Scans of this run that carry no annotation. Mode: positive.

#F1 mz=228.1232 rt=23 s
228.122:73 211.107:7 210.112:11 193.097:4 183.113:5 182.117:100 172.061:4 164.107:19 154.050:15 138.091:6 136.039:9 132.077:5 126.055:15 114.055:19 112.050:11 108.044:23 99.044:24 97.028:5 96.044:5 86.097:26 84.081:6 84.045:7 83.060:9 81.034:11 80.050:5 72.081:11 71.049:5 69.070:9

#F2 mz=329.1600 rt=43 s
329.157:100 284.140:4 158.118:7 140.107:8 100.076:6 86.097:16 84.081:8 72.081:7 70.066:5

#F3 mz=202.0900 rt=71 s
202.086:100 200.069:9 184.006:25 179.000:36 113.964:11 93.875:6 90.947:7 86.096:7 64.082:6 60.054:7

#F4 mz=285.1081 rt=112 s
197.128:32 134.096:100 130.086:6 84.081:27

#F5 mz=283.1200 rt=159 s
283.118:100 257.106:7 239.126:11 195.080:9 146.094:6 107.132:5 86.097:7 84.081:13 71.011:5 70.065:7

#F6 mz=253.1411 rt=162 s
253.140:100 236.037:5 213.044:3 140.071:6 112.121:2 84.081:2 50.947:2

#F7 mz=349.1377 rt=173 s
349.137:100 289.117:12 287.314:5 247.945:6 211.021:5 120.081:8 98.097:4 95.049:6 90.081:5 86.097:12 84.081:8 72.081:5 69.070:5 60.048:4

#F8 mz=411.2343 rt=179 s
411.238:100 361.006:6 193.863:6 178.162:6 120.080:10 91.913:7 86.096:11 84.081:7 72.081:14 60.089:5 59.915:5 58.940:5

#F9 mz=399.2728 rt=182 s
399.274:100 253.151:7 212.184:3 188.068:7 169.954:4 164.068:4 161.802:3 86.096:8 70.065:7

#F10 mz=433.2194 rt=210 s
433.218:100 415.211:12 407.168:6 368.413:6 317.920:5 184.018:5 122.163:6 95.085:5 84.081:5 72.081:7

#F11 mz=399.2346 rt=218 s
399.234:100 380.434:3 339.403:3 337.271:3 328.981:3 321.088:3 281.152:3 140.052:3

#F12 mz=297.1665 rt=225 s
297.165:100 279.156:7 195.117:6 105.070:3 95.085:3 93.070:3 81.070:3

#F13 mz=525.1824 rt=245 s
525.184:11 446.229:9 445.226:83 428.220:11 427.216:100 409.204:8 404.931:5 352.240:6 298.368:5 291.681:6 195.987:5 187.215:6 177.883:5 152.020:5

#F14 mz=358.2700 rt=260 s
358.273:100 215.172:7 175.075:5 161.123:5 160.120:7 145.101:8 135.116:6 133.101:11 131.085:5 121.101:6 120.089:6 119.086:5 108.089:8 107.086:11 105.070:10 95.085:8 81.070:11 69.070:5

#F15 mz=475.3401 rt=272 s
475.341:100 452.303:7 135.116:7 123.116:11 109.101:12 98.090:6 88.957:7

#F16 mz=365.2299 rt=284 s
365.230:100 347.280:5 323.355:4 296.806:4 296.722:4 159.117:5 121.100:4 119.086:6 107.085:6 95.086:4 93.070:6 83.115:4 81.103:4 81.070:6

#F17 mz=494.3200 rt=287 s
461.741:9 233.874:7 207.189:7 204.084:6 184.073:35 182.052:6 146.116:7 104.107:100 100.961:7 85.019:8 51.954:6

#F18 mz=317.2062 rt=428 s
317.207:100 313.172:6 62.982:71 58.905:5

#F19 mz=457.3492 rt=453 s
457.350:100 446.384:4 115.036:36 79.022:3 52.002:2

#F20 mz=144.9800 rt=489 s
144.982:4 121.966:100 103.955:14 62.929:20

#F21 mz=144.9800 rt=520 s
144.982:3 121.966:100 103.955:15 62.929:21

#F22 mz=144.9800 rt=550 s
144.982:3 121.966:100 103.956:15 62.929:20

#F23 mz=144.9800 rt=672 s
144.982:3 123.078:2 121.966:100 120.965:2 103.955:15 62.929:22

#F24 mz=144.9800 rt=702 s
144.982:3 121.966:100 103.956:14 62.929:20

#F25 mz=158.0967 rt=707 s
158.096:51 148.977:16 135.982:28 135.055:3 121.966:15 90.977:100 62.929:8 58.066:3

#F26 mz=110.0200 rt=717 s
97.009:3 96.009:9 90.948:8 88.004:7 87.004:100 86.006:2 77.999:9 72.937:19

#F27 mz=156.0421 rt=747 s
156.042:100 142.967:23 140.951:5 133.975:5 132.958:10 131.974:10 115.964:9 114.966:7 113.964:52 102.947:8 90.948:12 83.063:5 74.097:22 73.938:6 72.937:52 67.935:5

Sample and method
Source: Mus musculus
Acquired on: Q Exactive
Sample: material: feces; setting: chronic disruption of rhythms; social defeat: SHC; time: day 48; strain: C57BL/6N; treatment: heat-killed Mycobacterium vaccae immunization (vs vehicle); method: C18 reverse phase, positive mode, Q Exactive; latitude and longitude as deposited: 40.10 N, 107.25 W
Dataset: ONR Primary - Stool
Keywords: GNPS, stool, sleep, metabolomics
MassIVE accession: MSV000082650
